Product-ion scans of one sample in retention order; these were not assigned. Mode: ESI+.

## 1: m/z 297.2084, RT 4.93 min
#m/e|norm. int.
297.2054|999
243.1824|229
148.0049|211
164.0616|208
208.8328|205
278.1409|205
133.0616|202
239.0322|202
266.1288|202
185.0263|199
224.1691|199
249.1211|199
206.1153|196
127.0071|193

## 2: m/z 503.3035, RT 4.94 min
#m/e|norm. int.
503.3007|999
501.2856|315
420.2981|185
166.1303|139
301.1308|137
452.8818|137
292.1538|128
432.1019|128
149.0648|124
151.1227|122
276.1100|122
477.3012|122
251.1261|120
327.6580|119

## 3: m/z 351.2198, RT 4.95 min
#m/e|norm. int.
349.1984|999
163.1147|752
270.8802|448
158.9652|368
186.1351|356
305.1363|350
344.1951|350
213.0442|344
259.1814|344
308.1544|333
332.1910|333
139.0740|327
316.1678|327
91.0565|316

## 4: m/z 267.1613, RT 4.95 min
#m/e|norm. int.
267.1577|999
141.0524|255
235.0427|241
233.1852|237
185.1237|220
259.1302|202
249.1462|184
220.0522|177
228.1075|177
81.0380|174
208.1029|174
95.0534|166
203.1828|166
207.0907|166

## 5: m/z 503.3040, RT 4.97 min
#m/e|norm. int.
125.0987|999
501.3275|988
501.2748|886
267.1587|829
133.0615|795
127.1124|761
197.0425|750
433.2771|738
388.0711|727
179.0757|681
330.1589|681
275.1086|658
305.1499|658
329.2266|658

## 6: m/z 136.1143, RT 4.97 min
#m/e|norm. int.
136.1120|999
109.1001|115
134.1035|112
117.9862|95
118.9675|85
121.0890|64

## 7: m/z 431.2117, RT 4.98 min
#m/e|norm. int.
133.0657|999
297.1324|736
134.0675|265
111.0435|197
217.0806|184
151.0794|169
129.0572|137
106.0739|132
377.2484|117
95.0533|116
97.1094|116
227.1284|114
259.1618|114
325.6791|109

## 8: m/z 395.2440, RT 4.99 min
#m/e|norm. int.
395.2412|999
393.2567|231
393.2182|190
105.0687|160
231.0745|118
377.2643|113
312.6772|108
187.0674|107
319.1931|107
367.1812|105
364.1747|104
382.6873|102
110.1065|97
211.9820|97

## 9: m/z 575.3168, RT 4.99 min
#m/e|norm. int.
575.3250|999
573.3291|753
421.2541|654
539.2950|556
570.3574|556
347.1808|506
375.1849|485
443.2092|485
461.2541|485
319.7124|471
369.1977|464
146.0981|450
181.1188|450
280.1655|450

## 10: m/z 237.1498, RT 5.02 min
#m/e|norm. int.
237.1462|999
195.0947|630
226.0980|554
179.0092|537
214.1027|512
107.9681|504
209.0657|487
225.1234|470
115.9651|462
127.1080|462
166.0764|437
207.1422|437
194.1119|428
162.0944|395

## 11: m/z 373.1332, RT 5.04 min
#m/e|norm. int.
373.1310|999
343.0814|952
358.1059|210
344.0821|188
297.0741|140
328.0556|122
300.0620|105
345.0851|74
359.1053|68
326.0839|67
325.0715|65
211.0220|65
311.0974|52
315.0883|49

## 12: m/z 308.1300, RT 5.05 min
#m/e|norm. int.
306.1625|999
296.0957|888
306.1172|744
157.0463|710
245.1008|710
97.0624|666
242.1002|666
298.1540|666
288.1702|655
93.0672|632
94.0759|622
119.0826|611
262.1308|611
271.1682|600

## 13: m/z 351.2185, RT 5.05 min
#m/e|norm. int.
351.2143|999
349.2030|858
308.1254|655
349.1744|377
309.1319|365
349.2385|348
195.1002|294
237.1058|286
274.1686|286
263.0370|278
219.1113|274
224.1897|261
155.0004|249
173.1021|249

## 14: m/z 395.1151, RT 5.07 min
#m/e|norm. int.
395.1102|999
365.0633|276
380.0819|105
393.2170|57
147.1173|53
138.8930|52
135.1216|50
135.0777|49
366.0745|49
393.2699|48
217.0772|46
339.1180|45
357.2015|44
148.1135|44

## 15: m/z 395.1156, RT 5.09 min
#m/e|norm. int.
395.1121|999
365.0610|600
393.2229|336
207.1389|285
325.0865|252
353.2213|222
275.2469|216
177.0969|198
169.0464|195
339.1692|195
151.1125|186
203.1738|183
243.1476|183
347.0618|180

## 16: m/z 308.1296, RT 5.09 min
#m/e|norm. int.
308.1285|999
105.0698|219
288.1327|207
221.0744|204
291.2067|201
99.0408|195
152.1099|195
298.1330|195
111.0817|189
205.0960|189
222.1172|189
245.1441|189
246.0704|180
276.1060|180

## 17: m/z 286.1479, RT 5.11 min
#m/e|norm. int.
286.1455|999
201.0558|606
135.0440|93
268.2656|83
171.0447|81
202.0600|80
151.1027|48
174.0668|47
218.1251|47
181.0891|35
269.2671|35
123.1165|35
198.9689|33
109.0992|33

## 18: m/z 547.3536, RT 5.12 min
#m/e|norm. int.
547.3605|999
545.3406|630
359.2429|379
387.2393|348
369.2235|333
267.1615|324
529.3424|266
431.2811|257
529.4257|251
511.3120|248
351.2154|230
131.0441|227
512.3116|206
166.0889|203

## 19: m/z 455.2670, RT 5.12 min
#m/e|norm. int.
455.2605|999
453.2725|396
439.2679|359
437.2625|305
258.1149|278
285.1136|255
419.2735|255
239.1269|245
78.8809|238
368.2379|225
449.2541|225
162.1017|221
229.1150|215
125.1030|211

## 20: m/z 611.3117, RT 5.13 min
#m/e|norm. int.
611.3073|999
423.1970|96
609.3209|70
211.0989|70
424.2047|61
197.0811|56
437.2158|54
423.2403|38
227.1272|37
183.0980|36
415.2295|35
608.3771|35
438.2064|30
165.0893|30

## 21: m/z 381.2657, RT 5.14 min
#m/e|norm. int.
379.2108|999
379.2466|561
337.2038|432
281.1755|426
299.1578|419
247.1674|413
371.1743|413
205.0760|401
215.1111|382
170.0623|376
347.0951|376
110.1084|370
155.0646|370
185.1179|370

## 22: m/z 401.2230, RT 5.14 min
#m/e|norm. int.
201.1174|999
401.2226|965
329.1554|931
212.0687|683
265.0222|666
381.1817|666
365.2727|658
399.2188|658
220.1107|640
219.1404|615
91.0544|606
393.1959|606
97.0693|589
305.1460|572

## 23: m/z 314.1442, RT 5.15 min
#m/e|norm. int.
279.2248|999
314.1410|744
263.2349|527
305.1669|439
155.1098|427
297.1819|416
305.2086|411
133.1003|394
227.1148|383
236.0991|361
298.2349|361
146.0594|355
149.0645|355
161.1402|355

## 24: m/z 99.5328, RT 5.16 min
#m/e|norm. int.
97.0080|999
79.0243|723
88.0058|504
97.0290|504
88.0240|487
79.0827|138

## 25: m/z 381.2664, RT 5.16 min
#m/e|norm. int.
381.2638|999
165.0862|99
379.2624|88
249.2025|65
363.2639|65
162.9900|64
379.2484|64
127.0788|63
259.0818|61
227.1285|60
334.2433|60
263.1441|59
379.2167|59
123.0902|57

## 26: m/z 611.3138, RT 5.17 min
#m/e|norm. int.
611.3081|999
609.3246|804
609.3717|374
227.1309|303
423.1932|247
341.2179|244
608.6711|231
407.0376|228
362.1885|215
510.2786|215
379.1722|211
95.0843|208
183.1117|208
125.0988|202

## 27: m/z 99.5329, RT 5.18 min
#m/e|norm. int.
88.0254|999
79.0181|938
97.0290|938
97.0094|615

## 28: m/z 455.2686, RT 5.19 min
#m/e|norm. int.
455.2622|999
453.2490|315
199.1039|190
442.1205|169
93.0710|167
251.1320|165
106.0944|155
448.6895|148
199.1489|146
426.7482|146
364.2697|141
165.0877|139
251.2109|139
111.0545|136

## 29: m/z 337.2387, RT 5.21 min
#m/e|norm. int.
337.2370|999
335.2183|352
137.0907|130
133.0999|128
308.2066|128
145.0968|125
281.1793|123
245.0853|119
222.1057|115
107.0848|112
251.1763|110
292.1604|110
304.1427|110
215.8740|108

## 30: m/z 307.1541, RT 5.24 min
#m/e|norm. int.
305.1627|999
249.0646|753
209.0803|593
291.1953|576
97.1056|559
115.0839|550
231.1233|542
256.1116|517
125.0979|508
127.0722|508
250.9338|508
305.2059|508
140.1392|500
275.2278|491

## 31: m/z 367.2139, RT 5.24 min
#m/e|norm. int.
367.2096|999
211.0946|388
365.1926|359
365.2346|359
365.1339|345
164.0846|251
117.0543|226
93.0711|223
314.1540|223
349.2387|223
195.1004|219
228.1406|212
234.1070|212
237.1130|212

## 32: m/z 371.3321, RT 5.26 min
#m/e|norm. int.
268.2632|999
269.2682|279
323.1308|248
270.1337|229
371.3304|199
237.1128|197
157.0963|177
342.2150|175
363.6776|169
353.2031|166
148.0701|164
160.0485|164
296.7845|161
110.1086|158

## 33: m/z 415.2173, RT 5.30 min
#m/e|norm. int.
413.2975|999
217.1508|900
413.1960|892
119.0862|883
331.1853|784
413.2422|726
384.1879|660
385.7108|652
386.1180|644
377.8906|603
85.0329|595
321.1532|595
355.1470|595
337.6723|586

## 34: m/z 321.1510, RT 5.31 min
#m/e|norm. int.
321.1482|999
245.0693|813
305.1792|441
228.0589|399
227.0597|391
207.1049|387
264.0822|383
263.0822|341
171.0970|318
319.1931|310
172.9530|283
189.0462|267
244.1048|267
277.1061|267

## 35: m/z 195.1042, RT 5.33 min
#m/e|norm. int.
167.0700|999
149.1424|380
95.0517|270
96.0493|257
151.1445|257
168.0734|253
164.0792|244
167.1089|240
162.1196|236
149.0548|222
153.9590|201
131.9481|188
176.1185|153
165.1593|113

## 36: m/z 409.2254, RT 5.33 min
#m/e|norm. int.
409.2223|999
407.2356|162
391.2650|96
191.0516|95
335.1790|93
123.0448|92
390.2697|85
400.2044|81
211.1744|80
379.1682|77
392.2419|75
403.2320|75
248.1260|67
161.1016|66

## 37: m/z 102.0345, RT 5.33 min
#m/e|norm. int.
88.0236|999
97.0262|648
79.0166|496
91.0269|310
82.0101|160
100.0337|160
96.9780|47

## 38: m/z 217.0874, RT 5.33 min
#m/e|norm. int.
195.1112|999
143.0542|894
203.1088|882
152.0301|847
161.0722|787
182.9313|776
185.1017|776
204.1226|776
125.0542|729
186.1075|729
199.1349|729
109.0980|682
125.0965|635
153.0614|623

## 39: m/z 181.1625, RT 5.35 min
#m/e|norm. int.
181.1589|999
163.1473|190
164.1478|148
162.0054|146
111.0795|142
139.1088|125
109.1034|113
156.9887|107
165.0837|75
131.0920|73
95.0822|54

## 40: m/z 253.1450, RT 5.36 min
#m/e|norm. int.
253.1425|999
222.0934|749
237.2134|480
235.1947|434
229.1059|421
209.1142|388
133.0980|375
235.1611|361
232.1070|355
237.1828|322
195.1109|309
182.0868|296
231.1226|237
180.0702|217

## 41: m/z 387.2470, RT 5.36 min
#m/e|norm. int.
387.2462|999
369.2248|798
341.2007|731
385.2033|714
369.2659|605
359.1518|563
91.0525|546
347.2025|546
325.2874|538
378.2072|538
141.1242|529
227.1281|520
233.1876|512
356.1446|512

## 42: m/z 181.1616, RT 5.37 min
#m/e|norm. int.
181.1596|999
109.1001|308
135.1171|149
176.9752|140
178.1022|140
156.1347|137
137.1302|125
163.1543|123
121.0977|121
107.0860|118
164.1608|111
130.0891|109
172.9371|104
123.1199|102

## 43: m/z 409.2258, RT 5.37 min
#m/e|norm. int.
409.2221|999
407.2406|366
407.2787|366
376.3153|280
332.2449|246
315.0959|224
391.2412|224
376.2594|214
307.1241|208
123.0415|205
174.1326|199
163.1144|189
299.1822|189
407.3345|189

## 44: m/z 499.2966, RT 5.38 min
#m/e|norm. int.
453.2448|999
454.2459|594
143.1113|540
386.6960|533
153.0983|513
497.2463|452
408.1784|446
496.3171|439
169.1268|419
293.2156|405
362.2289|405
358.2551|398
369.1630|385
281.2257|371

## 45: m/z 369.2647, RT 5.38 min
#m/e|norm. int.
367.2063|999
80.9447|588
95.0837|571
153.0860|554
251.0973|546
367.2597|546
133.0912|520
169.1293|504
365.1741|504
99.0448|487
311.1274|479
361.1729|479
349.6994|470
211.1280|462

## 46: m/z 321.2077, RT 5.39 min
#m/e|norm. int.
321.2036|999
259.1792|365
176.0870|333
241.1068|223
283.0809|223
245.0786|210
319.1978|210
228.0979|200
311.6747|197
157.1071|191
193.0814|191
248.1696|184
151.0740|181
159.0764|181

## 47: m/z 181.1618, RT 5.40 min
#m/e|norm. int.
181.1595|999
82.0280|197
163.1459|189
96.0882|183
168.0916|174
159.0753|171
121.0954|165
111.0817|151
125.0941|139
120.0836|131
123.1143|128
109.1041|122
163.1702|116
95.0532|96

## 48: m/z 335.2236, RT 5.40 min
#m/e|norm. int.
335.2205|999
243.1042|120
333.1907|114
125.0185|108
294.2121|106
299.1406|105
283.0957|101
99.0447|100
268.1644|98
306.1583|98
243.1724|97
176.0707|94
217.1562|94
224.1566|92

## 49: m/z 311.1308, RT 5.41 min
#m/e|norm. int.
311.1288|999
142.9393|850
146.0860|232
99.0825|186
138.1388|180
165.0938|180
292.2087|180
267.1292|177
193.1158|175
183.2112|169
289.1767|166
276.0764|163
281.1456|160
109.1042|155

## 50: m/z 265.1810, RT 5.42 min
#m/e|norm. int.
265.1785|999
163.0508|586
235.1155|562
236.7510|562
187.0727|554
203.1455|500
123.1165|484
237.0818|453
84.0903|445
249.1866|445
161.0999|429
189.1116|429
231.0925|406
201.0603|351

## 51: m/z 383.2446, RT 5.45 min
#m/e|norm. int.
193.1219|999
381.2617|421
365.2374|370
381.2348|364
383.2411|331
367.2521|216
343.1319|214
227.1193|208
366.2335|208
117.9472|205
149.1326|192
251.1698|192
163.1144|189
321.1052|189

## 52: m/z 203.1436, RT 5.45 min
#m/e|norm. int.
203.1456|999
137.1302|485
133.0981|464
161.9726|421
187.0619|414
143.9936|392
177.0626|392
139.0784|385
178.1261|378
172.0484|371
140.9931|335
132.0006|178

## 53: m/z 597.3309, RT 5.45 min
#m/e|norm. int.
597.3235|999
595.3179|439
595.3412|330
595.3107|315
337.2695|204
594.3348|144
292.2010|131
527.3585|131
212.1356|124
507.2348|122
579.3613|120
89.0582|119
102.0672|117
199.1488|112

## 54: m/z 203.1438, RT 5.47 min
#m/e|norm. int.
185.1139|999
107.0887|883
114.9576|883
99.0843|840
139.1111|681
99.0408|666
187.0780|232
152.1196|217
152.0067|87

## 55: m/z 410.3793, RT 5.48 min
#m/e|norm. int.
410.3742|999
376.3176|237
408.2485|99
393.3513|83
377.3170|83
350.3383|70
338.3412|69
175.1107|68
393.2814|65
367.3676|64
358.3118|63
333.3165|61
155.1124|56
369.1490|56

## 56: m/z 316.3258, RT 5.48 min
#m/e|norm. int.
141.0928|999
311.1267|943
281.1520|929
149.0569|916
95.0880|902
163.0608|874
292.1427|860
273.2264|846
113.0980|832
233.0326|818
294.1327|790
298.1671|790
149.0813|777
223.0613|749

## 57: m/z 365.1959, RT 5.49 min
#m/e|norm. int.
365.1964|999
205.1028|288
205.0446|284
99.0447|250
348.2156|250
97.0681|246
291.1333|246
202.0830|242
250.1113|242
363.2123|242
139.0712|227
325.1401|215
326.6671|215
175.1476|207

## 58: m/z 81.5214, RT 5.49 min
#m/e|norm. int.
79.0177|999

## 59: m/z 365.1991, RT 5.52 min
#m/e|norm. int.
173.1491|999
129.0991|950
195.1000|926
326.6891|890
135.0893|804
237.1082|755
167.1011|719
279.1769|695
101.0594|658
162.0967|658
285.1172|646
207.0961|633
241.0730|633
118.0769|609

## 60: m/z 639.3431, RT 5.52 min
#m/e|norm. int.
337.1116|999
479.2720|813
637.3926|786
173.1387|553
325.1972|540
338.1222|540
390.1004|506
637.3523|486
502.2047|480
237.1217|460
273.1577|460
467.2707|446
325.1561|440
305.0732|433

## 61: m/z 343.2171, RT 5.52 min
#m/e|norm. int.
149.0616|999
193.1120|222
123.0879|210
215.1357|210
267.2073|206
297.2015|206
303.1089|203
106.0370|200
253.0341|200
267.0171|200
311.1376|200
259.1970|197
333.1960|197
105.0367|194

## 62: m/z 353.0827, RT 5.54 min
#m/e|norm. int.
334.1886|999
351.2054|714
177.0626|680
323.0161|596
276.2055|579
135.0893|537
137.0930|520
182.1004|495
263.0982|487
351.2319|487
310.1801|478
111.0419|462
130.1073|462
193.1286|462

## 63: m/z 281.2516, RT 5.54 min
#m/e|norm. int.
281.2503|999
263.2380|920
120.0379|842
111.1195|752
173.0523|740
263.0917|740
245.0664|707
155.1416|685
183.0982|628
135.1149|617
185.1154|617
97.1015|606
108.0921|595
120.0880|595

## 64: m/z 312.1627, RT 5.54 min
#m/e|norm. int.
149.0601|999
312.1584|935
169.0673|438
112.0775|343
227.0708|270
141.0735|251
199.0762|191
163.1475|162
87.8994|150
280.1555|150
300.1572|150
168.0699|143
292.1432|141
181.0519|139

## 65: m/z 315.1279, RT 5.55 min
#m/e|norm. int.
149.0609|999
150.0626|111
105.0330|67
299.2581|63
296.2940|48

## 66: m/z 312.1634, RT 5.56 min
#m/e|norm. int.
227.0698|999
169.0656|762
149.0616|465
293.2114|447
112.0752|421
197.0588|416
293.2563|320
296.3110|315
163.1473|302
263.1334|298
280.1485|298
296.2220|285
229.0707|280
270.9057|276

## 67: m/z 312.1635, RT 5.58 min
#m/e|norm. int.
169.0643|999
227.0700|761
112.0769|685
293.2151|656
141.0704|453
127.1459|412
157.0461|412
270.1431|395
81.0737|377
207.1962|377
291.6873|372
253.1480|366
221.1839|354
105.0377|349

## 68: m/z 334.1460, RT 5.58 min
#m/e|norm. int.
334.1418|999
293.1779|376
189.1170|358
332.3113|358
224.0702|314
211.0990|310
213.1628|296
223.1152|296
262.1401|292
165.0952|270
219.1168|265
221.0714|265
313.1346|265
284.2910|261

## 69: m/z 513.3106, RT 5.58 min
#m/e|norm. int.
467.2642|999
468.2578|971
211.0990|643
511.3331|485
135.1378|418
345.1661|412
477.0653|412
511.2978|406
245.1503|378
97.1035|367
229.2235|356
326.2250|356
495.3137|356
251.0782|350

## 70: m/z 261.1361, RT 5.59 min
#m/e|norm. int.
220.1285|999
222.1795|999
127.1077|967
241.0481|872
165.1259|777
174.9923|698
187.0345|682
209.0768|682
125.0430|666
259.2802|666
243.2159|587
219.0933|555
208.9934|95

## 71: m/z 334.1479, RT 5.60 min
#m/e|norm. int.
332.3144|999
123.1143|861
325.1476|769
288.1429|712
144.0007|643
315.1831|643
267.1552|632
93.0709|597
289.0929|597
332.1878|597
213.0495|574
97.0623|563
156.0974|563
275.1512|551

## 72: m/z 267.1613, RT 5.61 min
#m/e|norm. int.
267.1589|999
141.1018|419
125.0452|357
123.1033|352
230.0922|336
258.1822|321
133.1004|300
177.0784|300
123.0812|285
250.1677|285
176.1500|243
239.2009|243
227.1582|228
208.0882|217

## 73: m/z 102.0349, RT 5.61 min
#m/e|norm. int.
79.0178|999
88.0233|745
97.0276|364
100.0379|296
82.0136|119
91.0268|106
81.0486|104

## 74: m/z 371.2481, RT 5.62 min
#m/e|norm. int.
371.2460|999
171.1049|195
125.0978|181
155.1068|177
123.1165|121
355.2890|119
349.2119|116
304.1457|114
320.0218|111
109.1012|106
353.2374|106
323.1804|104
350.1460|103
85.0658|101

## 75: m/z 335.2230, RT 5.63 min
#m/e|norm. int.
335.2199|999
295.1577|268
333.2057|255
295.1817|152
313.1423|146
226.1036|141
314.6896|141
324.1292|141
145.0894|131
191.1120|131
193.0870|131
189.2156|129
125.1008|124
315.0392|124

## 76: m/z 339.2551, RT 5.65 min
#m/e|norm. int.
337.1038|999
337.2287|872
107.0827|643
123.0857|609
330.1551|601
99.0785|576
249.1490|516
119.0847|500
277.1423|500
319.2108|500
193.0816|491
245.0882|491
109.1063|474
191.1451|474

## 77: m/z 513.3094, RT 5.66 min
#m/e|norm. int.
467.2610|999
468.2706|728
511.3383|355
511.2520|255
265.8168|218
99.0429|215
245.0196|215
307.1841|212
95.0843|205
286.1398|205
492.9975|205
434.2675|202
365.2046|193
482.2175|193

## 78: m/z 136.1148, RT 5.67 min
#m/e|norm. int.
136.1119|999
121.0868|121
117.9581|103

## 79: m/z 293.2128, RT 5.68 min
#m/e|norm. int.
293.2085|999
270.1564|295
90.9766|279
260.1303|266
96.9996|258
111.1153|250
207.1076|250
276.2320|250
107.0807|246
247.1050|246
273.1611|246
242.1187|242
192.0901|237
224.1032|233

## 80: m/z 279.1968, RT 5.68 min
#m/e|norm. int.
279.1959|999
275.1283|849
257.1601|774
95.0843|762
261.1778|762
99.0805|749
158.0405|724
277.2219|687
113.0961|662
107.0827|649
139.0433|649
228.8984|624
149.1375|599
159.0830|587

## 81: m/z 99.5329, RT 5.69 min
#m/e|norm. int.
88.0247|999
97.0083|816
97.0319|543
79.0187|375
88.0040|235

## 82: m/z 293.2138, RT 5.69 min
#m/e|norm. int.
293.2097|999
275.1994|213
277.1855|198
256.1208|195
187.1873|182
163.1221|175
113.0538|167
151.1078|162
251.1321|162
121.1044|157
277.1491|146
182.9556|144
272.1589|141
273.2138|139

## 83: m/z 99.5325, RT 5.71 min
#m/e|norm. int.
88.0245|999
84.0192|370
97.0330|259
88.0040|245
79.0296|227
82.0137|201

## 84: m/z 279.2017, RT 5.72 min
#m/e|norm. int.
219.1771|999
99.0449|708
220.1769|708
228.9949|640
153.0911|601
221.1901|592
273.1382|543
235.0853|514
167.1141|495
209.1779|495
122.1074|485
149.1279|485
245.1880|485
263.2372|475

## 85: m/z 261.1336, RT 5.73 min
#m/e|norm. int.
261.1317|999
203.1434|307
229.1154|263
156.0627|260
177.0998|260
199.1462|256
228.1464|252
137.0604|244
231.1382|244
227.1285|236
146.9630|208
227.0535|208
239.0658|189
259.1331|138

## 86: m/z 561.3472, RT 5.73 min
#m/e|norm. int.
559.3240|999
447.2763|583
319.1932|536
558.3585|484
516.1985|452
217.1115|379
277.1094|379
558.8053|379
205.0906|368
421.2536|363
195.1225|347
374.7210|342
240.2396|331
267.1262|331

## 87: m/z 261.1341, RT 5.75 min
#m/e|norm. int.
261.1316|999
147.1151|257
135.0431|221
145.0128|205
229.0792|205
217.1126|197
145.1231|185
207.0934|185
259.2805|185
121.0978|173
221.1102|173
203.1420|160
195.0085|156
220.9386|156

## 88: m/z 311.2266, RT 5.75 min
#m/e|norm. int.
293.2110|999
99.0842|307
295.2196|307
255.0963|290
123.1167|282
131.0014|278
292.1501|273
248.1167|269
139.1114|260
271.1355|256
309.1296|252
229.1937|243
111.1196|239
200.8546|239

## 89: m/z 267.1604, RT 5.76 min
#m/e|norm. int.
267.1586|999
194.1340|116
110.0669|114
213.1428|109
119.0848|104
233.1182|103
113.1427|101
95.0844|98
251.1975|93
231.2108|91
121.0672|88
191.0985|85
199.1125|83
150.0041|81

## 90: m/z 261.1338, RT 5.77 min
#m/e|norm. int.
261.1326|999
193.0873|187
243.1418|174
203.1374|145
207.1020|145
227.1015|139
228.0803|135
240.1841|132
109.1002|119
229.0702|119
245.0790|116
199.0844|110
219.1790|87
238.0269|87

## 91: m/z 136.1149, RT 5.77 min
#m/e|norm. int.
136.1133|999
121.0925|193
134.0989|104
115.8858|99

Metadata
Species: Homo sapiens
Instrument: maXis
Method: maXis Impact, ESI positive
Material: phone surface swab
Extract: ethanol-water (1:1)
Time: 4 months after first collection (Time2)
Title: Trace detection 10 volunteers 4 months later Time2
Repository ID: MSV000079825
